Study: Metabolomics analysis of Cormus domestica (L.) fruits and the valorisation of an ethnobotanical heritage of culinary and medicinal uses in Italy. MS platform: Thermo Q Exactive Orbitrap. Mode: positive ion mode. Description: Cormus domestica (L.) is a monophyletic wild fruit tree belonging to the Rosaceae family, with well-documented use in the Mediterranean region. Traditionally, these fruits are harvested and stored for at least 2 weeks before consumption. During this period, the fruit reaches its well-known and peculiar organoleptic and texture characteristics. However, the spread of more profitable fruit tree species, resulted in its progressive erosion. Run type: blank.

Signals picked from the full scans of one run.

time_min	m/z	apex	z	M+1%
12.69	171.074	4.6e5	-	-
12.69	475.414	1.5e6	1	38
12.69	560.503	1.2e6	1	47
12.69	634.875	1.0e6	-	-
12.69	621.446	8.1e5	-	-
12.69	249.157	7.6e5	-	-
12.69	562.520	6.0e5	-	-
12.69	419.351	5.8e5	-	-
12.69	838.837	4.6e5	-	-
12.69	283.151	4.1e5	-	-
12.69	452.858	4.1e5	-	-
12.69	389.397	3.7e5	-	-
12.70	297.196	1.4e6	-	-
12.70	107.049	1.1e6	-	-
12.70	590.550	8.4e5	-	-
12.70	305.245	5.4e5	-	-
12.70	615.429	4.1e5	-	-
12.70	311.183	3.5e5	-	-
12.70	307.224	3.3e5	-	-
12.70	488.872	3.0e5	-	-
12.70	138.066	4.7e5	-	-
12.70	295.942	3.3e5	-	-
12.71	641.511	8.8e5	1	38
12.71	218.919	5.9e5	-	-
12.71	372.318	5.1e5	-	-
12.71	125.107	3.9e5	-	-
12.71	129.066	3.4e5	-	-
12.71	100.075	3.8e5	-	-
12.71	117.147	3.0e5	-	-
12.72	174.185	1.1e6	-	-
12.72	144.032	1.1e6	-	-
12.72	235.910	4.8e5	-	-
12.72	494.565	4.0e5	-	-
12.72	304.856	4.0e5	-	-
12.72	283.263	3.6e5	-	-
12.72	238.907	8.0e5	-	-
12.72	195.099	7.6e5	-	-
12.72	196.014	4.5e5	-	-
12.72	302.859	4.4e5	-	-
12.72	150.008	3.9e5	-	-
12.72	376.855	3.4e5	-	-
12.72	478.388	3.1e5	-	-
12.73	168.995	1.7e6	-	-
12.73	161.056	5.8e5	-	-
12.73	159.967	4.5e5	-	-
12.73	571.387	3.1e5	-	-
12.74	284.910	3.3e5	-	-
12.74	315.886	3.0e5	-	-
12.74	346.880	3.0e5	-	-
12.74	211.130	4.6e5	-	-
12.74	255.149	4.0e5	-	-
12.74	381.297	3.2e5	-	-
12.75	787.678	1.2e6	-	-
12.75	167.067	4.2e5	-	-
12.75	123.091	4.2e5	-	-
12.75	158.096	3.8e5	-	-
12.75	622.841	3.7e5	-	-
12.75	517.371	3.3e5	-	-
12.75	179.104	3.1e5	-	-
12.75	315.177	2.9e5	-	-
12.75	86.096	1.1e6	-	-
12.75	311.183	3.2e5	-	-
12.76	287.132	3.0e5	-	-
12.77	187.057	3.8e5	-	-
12.78	162.991	1.2e6	-	-
12.78	788.681	5.3e5	-	-
12.78	136.969	4.4e5	-	-
12.78	202.180	3.8e5	-	-
12.78	289.177	3.0e5	-	-
12.79	137.057	3.6e5	-	-
12.79	125.107	3.1e5	-	-
12.79	838.837	3.1e5	-	-
12.79	253.141	1.5e6	-	-
12.79	361.234	4.3e5	-	-
12.79	187.094	4.1e5	-	-
12.79	161.986	3.8e5	-	-
12.80	442.845	4.2e5	-	-
12.80	349.183	5.4e5	-	-
12.80	341.266	4.6e5	-	-
12.80	140.996	3.7e5	-	-
12.80	125.096	3.6e5	-	-
12.80	262.992	2.7e5	-	-
12.81	305.157	8.0e5	-	-
12.81	185.042	5.7e5	-	-
12.81	179.104	3.2e5	-	-
12.81	575.412	2.9e5	-	-
12.81	116.982	8.0e5	-	-
12.81	283.263	3.9e5	-	-
12.81	152.008	3.5e5	-	-
12.81	369.297	3.4e5	-	-
12.81	90.091	3.2e5	-	-
12.82	551.443	7.8e5	1	46
12.82	210.905	3.5e5	-	-
12.82	141.958	1.4e6	-	-
12.82	169.047	6.2e5	-	-
12.82	204.969	4.1e5	-	-
12.82	74.068	3.2e5	-	-
12.82	141.091	3.0e5	-	-
12.83	813.693	3.9e5	-	-
12.83	153.070	3.9e5	-	-
